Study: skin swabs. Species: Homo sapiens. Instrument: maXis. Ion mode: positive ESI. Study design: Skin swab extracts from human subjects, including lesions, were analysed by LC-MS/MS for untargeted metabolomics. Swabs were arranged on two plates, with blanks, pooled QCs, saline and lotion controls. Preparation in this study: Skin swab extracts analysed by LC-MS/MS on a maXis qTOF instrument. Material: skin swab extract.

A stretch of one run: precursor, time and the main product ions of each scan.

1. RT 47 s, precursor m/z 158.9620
peaks:
  84.074: 9
  114.876: 5
  128.946: 8
  130.962: 26
  131.978: 41
  140.972: 27
  141.960: 100

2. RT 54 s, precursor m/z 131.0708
peaks:
  86.068: 34
  95.047: 16
  114.064: 43
  131.067: 100

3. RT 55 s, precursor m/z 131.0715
peaks:
  86.107: 25
  96.057: 44
  113.062: 40
  113.963: 19
  131.072: 100

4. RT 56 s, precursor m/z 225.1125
peaks:
  103.076: 39
  114.965: 32
  121.086: 36
  141.958: 22
  142.020: 31
  182.047: 16
  188.131: 34
  188.920: 7
  208.103: 39
  209.101: 100

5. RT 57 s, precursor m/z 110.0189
peaks:
  89.508: 100
  90.261: 7
  98.514: 34
  99.028: 10
  103.414: 3
  108.472: 4

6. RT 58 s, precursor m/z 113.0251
peaks:
  95.015: 29
  113.024: 100

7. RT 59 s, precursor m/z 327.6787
peaks:
  142.018: 18
  185.091: 23
  219.008: 6
  225.112: 100
  225.204: 6
  226.146: 15
  228.124: 21
  244.084: 17
  247.160: 20
  262.094: 16
  267.261: 15
  283.185: 23
  285.109: 15
  285.282: 37
  308.202: 29
  327.679: 81

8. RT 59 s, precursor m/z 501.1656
peaks:
  212.036: 33
  228.118: 78
  246.086: 42
  255.096: 19
  260.057: 60
  262.063: 26
  277.029: 25
  280.017: 53
  295.028: 25
  296.030: 58
  296.104: 34
  297.042: 29
  297.096: 18
  298.010: 30
  335.127: 46
  390.126: 47
  433.266: 24
  447.170: 69
  465.186: 100
  466.191: 39
  467.194: 24
  480.203: 24

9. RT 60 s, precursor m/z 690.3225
peaks:
  206.138: 13
  239.950: 5
  244.082: 100
  245.096: 20
  246.104: 19
  262.101: 15
  272.070: 28
  282.051: 12
  319.150: 6
  374.155: 36
  433.240: 15
  449.177: 11
  449.221: 63
  452.220: 11
  485.195: 91
  486.194: 34
  487.196: 88
  488.195: 16
  489.145: 11
  489.191: 10
  542.603: 13
  550.002: 13

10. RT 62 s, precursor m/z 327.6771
peaks:
  111.116: 17
  151.147: 17
  182.085: 12
  188.127: 19
  206.135: 22
  214.075: 15
  220.186: 10
  225.113: 100
  228.123: 23
  245.092: 22
  247.109: 23
  282.188: 9
  285.310: 14
  296.798: 5
  320.998: 4
  327.678: 20

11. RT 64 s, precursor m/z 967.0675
peaks:
  164.922: 5
  228.122: 15
  321.932: 5
  337.109: 5
  433.263: 5
  435.943: 5
  453.958: 6
  545.945: 4
  554.984: 5
  563.957: 5
  565.975: 6
  653.927: 5
  677.956: 7
  678.232: 5
  697.065: 6
  789.986: 13
  807.578: 4
  831.096: 5
  856.234: 4
  921.929: 4
  922.013: 100
  923.017: 14

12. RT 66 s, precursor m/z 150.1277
peaks:
  91.055: 88
  92.066: 34
  105.070: 22
  119.087: 83
  150.130: 100

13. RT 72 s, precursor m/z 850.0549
peaks:
  155.847: 6
  228.123: 24
  275.098: 12
  298.702: 6
  412.276: 7
  419.993: 14
  449.826: 25
  451.952: 28
  516.752: 30
  576.868: 6
  599.243: 6
  675.970: 16
  690.876: 15
  694.363: 24
  727.932: 23
  754.848: 12
  758.902: 18
  786.133: 12
  808.007: 100
  809.025: 39
  829.542: 17
  850.043: 22

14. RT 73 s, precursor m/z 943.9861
peaks:
  132.990: 17
  226.107: 22
  285.024: 6
  729.691: 24
  839.115: 26
  863.981: 20
  897.894: 12
  906.777: 5
  929.159: 12
  943.983: 100

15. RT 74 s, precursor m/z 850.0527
peaks:
  299.934: 16
  383.022: 4
  548.497: 7
  549.165: 3
  568.971: 8
  577.881: 12
  621.885: 11
  655.793: 10
  655.989: 10
  660.956: 16
  675.979: 3
  729.663: 12
  786.722: 16
  807.991: 100
  808.997: 11
  850.044: 19

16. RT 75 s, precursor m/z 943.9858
peaks:
  175.225: 22
  225.173: 66
  274.821: 47
  590.767: 37
  618.152: 91
  651.616: 51
  671.222: 59
  677.169: 21
  752.191: 21
  790.668: 100
  871.845: 44

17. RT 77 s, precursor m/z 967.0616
peaks:
  228.121: 2
  229.922: 1
  232.924: 1
  248.919: 1
  297.929: 2
  411.939: 2
  453.951: 1
  565.953: 2
  613.965: 2
  655.960: 1
  657.970: 3
  671.650: 1
  677.980: 6
  679.970: 2
  769.987: 2
  789.987: 11
  790.987: 2
  922.013: 100
  922.135: 3
  922.211: 2
  923.017: 15
  924.024: 2

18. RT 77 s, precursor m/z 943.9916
peaks:
  138.897: 5
  140.029: 18
  625.663: 13
  656.755: 16
  706.705: 11
  718.364: 12
  811.673: 13
  812.060: 5
  813.880: 15
  943.995: 100

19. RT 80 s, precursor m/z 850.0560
peaks:
  226.920: 20
  245.929: 13
  299.927: 16
  329.803: 4
  339.942: 8
  348.977: 18
  449.825: 4
  485.492: 20
  504.950: 9
  519.991: 15
  540.423: 4
  544.738: 13
  618.955: 18
  643.779: 11
  651.715: 19
  675.974: 11
  676.035: 14
  807.997: 100
  808.992: 9
  809.518: 5
  809.750: 8
  850.043: 18

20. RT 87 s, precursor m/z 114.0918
peaks:
  113.762: 7
  113.963: 13
  114.093: 100

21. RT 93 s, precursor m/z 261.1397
peaks:
  97.932: 2
  132.108: 22
  133.090: 10
  198.109: 9
  198.939: 7
  236.986: 12
  244.119: 9
  245.150: 8
  261.139: 100

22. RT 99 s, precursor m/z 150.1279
peaks:
  91.056: 46
  119.085: 23
  132.000: 34
  150.130: 100

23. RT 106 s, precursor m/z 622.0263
peaks:
  210.924: 2
  212.919: 2
  228.926: 3
  268.924: 3
  270.921: 3
  272.941: 2
  274.928: 2
  289.132: 2
  292.917: 2
  351.957: 4
  352.946: 2
  370.959: 2
  393.974: 4
  399.976: 4
  408.120: 2
  451.001: 3
  455.997: 4
  466.047: 2
  475.995: 4
  540.000: 11
  558.024: 7
  622.026: 100

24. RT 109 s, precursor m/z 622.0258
peaks:
  214.997: 3
  225.945: 3
  243.915: 4
  249.937: 4
  250.969: 3
  329.970: 3
  351.966: 8
  393.968: 7
  394.976: 4
  413.972: 3
  414.955: 5
  455.984: 6
  465.908: 3
  476.013: 6
  477.988: 6
  478.022: 4
  539.990: 15
  541.007: 3
  543.666: 3
  558.028: 7
  561.847: 3
  622.028: 100

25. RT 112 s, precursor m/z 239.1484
peaks:
  89.060: 72
  130.084: 25
  133.089: 12
  133.119: 26
  151.094: 25
  177.113: 34
  195.119: 18
  198.957: 15
  239.152: 100

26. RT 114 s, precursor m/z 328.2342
peaks:
  103.038: 24
  117.055: 27
  205.110: 24
  228.115: 16
  264.178: 6
  283.180: 100
  283.214: 8
  284.175: 26
  285.347: 5
  292.054: 18
  310.230: 12
  311.180: 13
  326.019: 13
  328.234: 77

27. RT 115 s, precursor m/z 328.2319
peaks:
  131.119: 13
  186.114: 9
  221.141: 6
  231.811: 2
  242.190: 2
  243.069: 12
  247.118: 9
  247.863: 3
  248.125: 7
  267.274: 6
  283.178: 98
  283.234: 2
  284.051: 7
  284.174: 15
  285.274: 7
  293.187: 7
  297.317: 2
  310.156: 5
  311.135: 8
  311.260: 4
  326.027: 9
  328.234: 100

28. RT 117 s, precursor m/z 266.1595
peaks:
  120.080: 16
  210.072: 14
  266.160: 100

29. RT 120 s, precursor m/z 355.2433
peaks:
  115.054: 32
  160.098: 21
  177.049: 27
  204.062: 9
  248.149: 29
  255.266: 20
  257.249: 22
  268.033: 6
  277.096: 15
  282.197: 24
  292.187: 26
  310.185: 100
  311.191: 17
  315.182: 26
  339.194: 24
  339.653: 7

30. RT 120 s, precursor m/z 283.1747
peaks:
  89.064: 84
  119.047: 14
  133.089: 100
  177.122: 39
  195.124: 43
  205.897: 9
  217.170: 17
  221.137: 42
  262.018: 37
  277.761: 9
